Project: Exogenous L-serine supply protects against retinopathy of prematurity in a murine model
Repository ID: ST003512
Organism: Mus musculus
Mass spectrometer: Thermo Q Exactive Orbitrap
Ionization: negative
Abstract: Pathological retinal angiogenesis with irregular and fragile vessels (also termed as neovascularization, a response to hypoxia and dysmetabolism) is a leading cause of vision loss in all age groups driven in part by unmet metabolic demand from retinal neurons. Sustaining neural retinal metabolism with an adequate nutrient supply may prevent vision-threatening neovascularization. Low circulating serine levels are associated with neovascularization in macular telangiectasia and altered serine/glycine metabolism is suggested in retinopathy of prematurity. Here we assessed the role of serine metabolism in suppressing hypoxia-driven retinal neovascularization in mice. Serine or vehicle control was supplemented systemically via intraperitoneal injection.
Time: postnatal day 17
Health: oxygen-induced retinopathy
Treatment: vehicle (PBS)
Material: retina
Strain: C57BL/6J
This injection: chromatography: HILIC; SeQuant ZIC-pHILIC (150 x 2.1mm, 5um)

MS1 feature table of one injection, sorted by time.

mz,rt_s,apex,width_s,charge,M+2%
629.2483,688,4.2e4,16,-,-
827.9157,688,3.3e4,18,-,-
279.6676,688,3.2e4,23,-,-
69.9178,688,3.0e4,10,-,-
84.7059,688,2.1e4,12,-,-
88.4895,688,2.1e4,9,-,-
115.5209,688,2.1e4,17,-,-
75.0074,688,2.0e4,14,-,-
124.0808,689,1.1e5,20,-,-
84.7046,689,5.7e4,6,-,-
121.0506,689,5.1e4,20,-,-
80.9554,689,4.7e4,22,-,-
128.0058,689,4.7e4,20,-,-
906.1053,689,4.0e4,20,-,-
157.3126,689,4.0e4,21,-,-
123.0602,689,3.9e4,14,-,-
186.0771,689,3.5e4,14,-,-
147.0661,689,3.0e4,10,-,-
223.9437,689,3.0e4,10,-,-
74.0235,689,3.0e4,17,-,-
78.3535,689,3.0e4,10,-,-
67.6377,689,2.6e4,17,-,-
96.9683,690,7.8e4,14,-,-
84.7051,690,7.1e4,20,-,-
249.0911,690,4.7e4,19,-,-
460.0571,690,3.6e4,9,-,-
257.0437,690,3.4e4,9,-,-
203.8674,690,2.7e4,8,-,-
83.8190,690,2.7e4,6,-,-
115.5768,690,2.6e4,12,-,-
710.0862,690,2.5e4,6,-,-
120.0191,690,2.3e4,21,-,-
69.8909,690,2.0e4,6,-,-
78.3850,692,4.8e4,9,-,-
157.3138,692,2.9e4,7,-,-
203.8331,692,2.8e4,7,-,-
92.0462,692,2.8e4,8,-,-
335.0419,693,9.9e4,9,-,-
585.0715,693,5.9e4,8,-,-
123.9311,693,4.6e4,5,-,-
281.2475,693,3.5e4,82,-,-
353.9545,693,3.0e4,12,-,-
79.5601,693,1.6e4,5,-,-
134.0458,693,1.6e4,16,-,-
241.0288,693,1.2e4,12,-,-
93.9717,696,4.9e4,4,-,-
163.9983,696,3.6e4,34,-,-
110.0345,696,2.8e4,10,-,-
82.0397,696,2.7e4,12,-,-
130.0395,696,2.6e4,4,-,-
347.0388,696,2.2e4,10,-,-
168.0763,696,1.6e4,5,-,-
495.1001,697,4.4e4,7,2,-
172.0614,697,2.2e4,5,-,-
159.0661,697,2.1e4,12,-,-
327.0005,697,1.2e4,9,-,-
133.0409,698,8.4e4,9,-,-
103.0023,698,2.7e4,7,-,-
215.9354,698,1.6e4,12,-,-
196.9928,698,1.4e4,40,-,-
314.9640,700,7.5e4,8,-,-
426.0208,700,5.4e4,14,-,-
235.9902,700,3.7e4,19,-,-
205.8312,700,1.8e4,17,-,-
254.0328,700,1.8e4,14,-,-
313.9678,700,1.7e4,5,-,-
194.9044,701,3.8e4,8,-,-
94.9958,701,1.7e4,16,-,-
154.0259,701,1.3e4,6,-,-
216.8288,701,1.2e4,12,-,-
300.0480,702,3.5e4,12,-,-
467.0899,702,2.8e4,8,-,-
72.9918,705,2.9e4,24,-,-
116.0703,705,2.5e4,16,-,-
343.0899,705,2.5e4,9,-,-
300.0435,705,1.5e4,12,-,-
660.1548,705,1.3e4,11,-,-
421.0511,705,1.2e4,9,-,-
142.0494,706,2.6e4,9,-,-
133.0402,707,7.0e4,4,-,-
124.0313,709,9.5e4,14,-,-
133.0409,709,6.2e4,14,-,-
243.0262,709,6.0e4,12,-,-
160.0964,709,5.7e4,12,-,-
83.0126,709,3.5e4,11,-,-
262.1283,709,3.4e4,10,-,-
132.9849,710,7.2e4,19,-,-
258.0372,710,6.9e4,11,-,-
146.0807,710,1.4e4,10,-,-
571.2299,710,1.1e4,10,-,-
125.0163,711,2.7e4,11,-,-
94.9624,711,1.8e4,30,-,-
248.0197,711,1.2e4,11,-,-
365.1343,713,3.0e4,12,1,-
219.0609,714,2.7e4,16,-,-
149.0076,714,2.3e4,19,-,-
231.0263,714,1.3e4,11,-,-
116.9272,715,8.3e4,23,-,-
328.0807,715,6.6e4,10,1,-
141.0655,715,3.9e4,11,-,-
661.0723,715,3.6e4,8,1,-
171.0397,715,1.7e4,11,-,-
297.9713,715,1.6e4,19,-,-
229.0453,715,1.3e4,7,-,-
194.9044,717,3.6e4,8,-,-
235.9904,717,2.6e4,21,-,-
154.9458,717,2.5e4,16,-,-
354.0253,717,1.6e4,8,-,-
275.1001,717,1.6e4,10,-,-
212.1026,717,1.3e4,8,-,-
274.1862,717,1.2e4,8,-,-
236.9866,718,1.1e5,21,-,-
256.0927,718,8.7e4,10,1,-
154.9641,718,2.3e4,8,-,-
283.1037,718,2.0e4,9,-,-
296.0851,718,1.6e4,10,-,-
230.1133,718,1.6e4,10,-,-
314.9641,718,1.4e4,7,-,-
238.0820,718,1.2e4,8,-,-
88.0537,719,5.2e4,4,-,-
133.0398,719,4.4e4,8,-,-
193.0339,721,3.2e4,18,-,-
92.0462,722,5.8e4,9,-,-
131.0349,722,5.6e4,7,-,-
121.0506,722,4.2e4,5,-,-
163.0610,722,3.6e4,8,-,-
90.0084,722,2.8e4,5,-,-
148.0501,722,2.8e4,9,-,-
118.0397,722,2.7e4,7,-,-
157.0504,722,2.6e4,8,-,-
130.0395,722,2.6e4,5,-,-
110.0346,722,2.3e4,9,-,-
159.0661,722,2.2e4,7,-,-
186.0182,722,2.0e4,13,-,-
134.0343,722,1.8e4,5,-,-
108.0189,722,1.8e4,5,-,-
175.0611,722,1.7e4,7,-,-
190.0720,722,1.6e4,7,-,-
123.0550,722,1.5e4,14,-,-
189.0767,722,1.3e4,15,-,-
162.0657,722,1.2e4,17,-,-
109.0393,723,7.5e4,15,-,-
261.1305,723,7.3e4,8,-,-
152.0426,723,5.6e4,12,-,-
133.0405,723,4.9e4,5,-,-
291.1661,723,3.7e4,12,-,-
131.0577,723,3.1e4,10,-,-
120.0189,723,2.4e4,120,-,-
186.0770,723,2.2e4,8,-,-
435.1177,723,1.9e4,11,-,-
95.0237,723,1.8e4,14,-,-
94.9962,723,1.7e4,39,-,-
149.0453,723,1.2e4,9,-,-
283.1124,725,6.4e4,10,-,-
429.0568,725,3.0e4,9,-,-
214.8315,725,2.9e4,41,-,-
392.2002,725,2.7e4,6,-,-
97.0268,725,2.5e4,9,-,-
162.0393,725,1.4e4,17,-,-
574.9302,725,1.3e4,11,-,-
78.3842,725,1.2e4,41,-,-
227.2004,725,1.1e4,97,-,-
142.9971,725,1.1e4,11,-,-
298.1120,726,6.7e4,10,1,-
276.1301,726,3.9e4,7,-,-
233.9932,726,3.9e4,10,-,-
277.0575,726,3.2e4,16,-,-
407.1995,726,2.7e4,8,-,-
88.4882,726,1.6e4,17,-,-
128.9660,726,1.5e4,61,-,-
134.0414,726,1.3e4,12,-,-
115.9194,726,1.3e4,10,-,-
322.0433,727,8.1e4,10,1,-
125.0342,727,3.4e4,13,-,-
71.0126,727,3.4e4,9,-,-
84.0442,727,2.8e4,10,-,-
100.9322,727,2.7e4,11,-,-
84.7046,727,1.8e4,21,-,-
182.9852,727,1.8e4,10,-,-
88.0543,729,7.8e4,8,-,-
101.0707,729,6.3e4,9,-,-
114.0183,729,4.9e4,10,-,-
123.9816,729,4.8e4,19,-,-
98.0234,729,2.2e4,29,-,-
167.0422,730,1.0e5,10,-,-
291.1298,730,4.8e4,9,-,-
303.1298,730,4.2e4,9,-,-
313.1118,730,3.8e4,8,-,-
82.0285,730,2.5e4,9,-,-
487.1772,730,1.9e4,8,-,-
201.0179,730,1.8e4,10,-,-
78.3841,730,1.5e4,13,-,-
130.0495,730,1.5e4,4,-,-
201.0503,730,1.4e4,13,-,-
185.0917,730,1.3e4,6,-,-
69.9165,730,1.2e4,15,-,-
358.0912,730,1.2e4,9,-,-
574.9523,730,1.2e4,5,-,-
99.0550,730,1.1e4,11,-,-
466.1224,731,5.4e4,8,1,-
